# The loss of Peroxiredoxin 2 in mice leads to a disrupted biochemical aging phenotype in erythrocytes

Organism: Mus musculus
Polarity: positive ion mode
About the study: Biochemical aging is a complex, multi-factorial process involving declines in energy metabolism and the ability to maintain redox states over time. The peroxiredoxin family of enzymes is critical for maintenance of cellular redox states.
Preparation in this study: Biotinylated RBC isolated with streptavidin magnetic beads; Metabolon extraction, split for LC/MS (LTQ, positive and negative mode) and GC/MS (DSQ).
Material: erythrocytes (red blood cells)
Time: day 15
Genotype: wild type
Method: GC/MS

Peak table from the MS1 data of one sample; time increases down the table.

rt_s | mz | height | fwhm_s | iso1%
913 | 340.2 | 8.4e4 | 1 | -
913 | 326.0 | 6.3e4 | 3 | -
913 | 280.1 | 9.7e4 | 1 | -
913 | 194.2 | 9.1e4 | 2 | -
913 | 71.8 | 7.8e4 | 3 | -
913 | 162.4 | 6.8e4 | 2 | -
913 | 146.2 | 1.4e5 | 6 | -
913 | 401.1 | 8.8e4 | 2 | 41
913 | 77.1 | 7.1e4 | 1 | -
914 | 253.3 | 7.0e4 | 2 | -
914 | 220.7 | 6.2e4 | 1 | -
914 | 163.1 | 1.0e5 | 1 | -
914 | 269.2 | 6.8e4 | 3 | -
914 | 357.3 | 6.6e4 | 2 | -
915 | 280.5 | 2.1e5 | 2 | -
915 | 69.1 | 7.3e4 | 1 | -
915 | 145.5 | 6.8e4 | 2 | -
915 | 105.1 | 6.6e4 | 2 | -
915 | 357.1 | 6.1e4 | 7 | -
915 | 279.9 | 1.4e5 | 2 | -
915 | 57.1 | 8.5e4 | 2 | -
915 | 119.0 | 8.1e4 | 3 | -
915 | 197.1 | 6.8e4 | 2 | -
916 | 205.0 | 1.5e5 | 3 | -
916 | 329.2 | 8.0e4 | 4 | -
916 | 339.1 | 7.1e4 | 1 | -
916 | 340.0 | 1.0e5 | 3 | -
916 | 149.1 | 8.3e4 | 3 | -
916 | 294.8 | 7.2e4 | 1 | -
917 | 430.1 | 9.0e4 | 4 | -
917 | 340.3 | 7.9e4 | 4 | -
917 | 95.8 | 1.6e5 | 1 | -
917 | 133.2 | 1.4e5 | 7 | -
917 | 325.9 | 7.2e4 | 2 | -
917 | 356.0 | 6.2e4 | 3 | -
917 | 431.2 | 6.2e4 | 3 | -
917 | 251.0 | 6.7e4 | 3 | -
918 | 145.1 | 6.9e4 | 3 | -
918 | 72.2 | 2.2e5 | 1 | -
918 | 266.8 | 1.2e5 | 2 | -
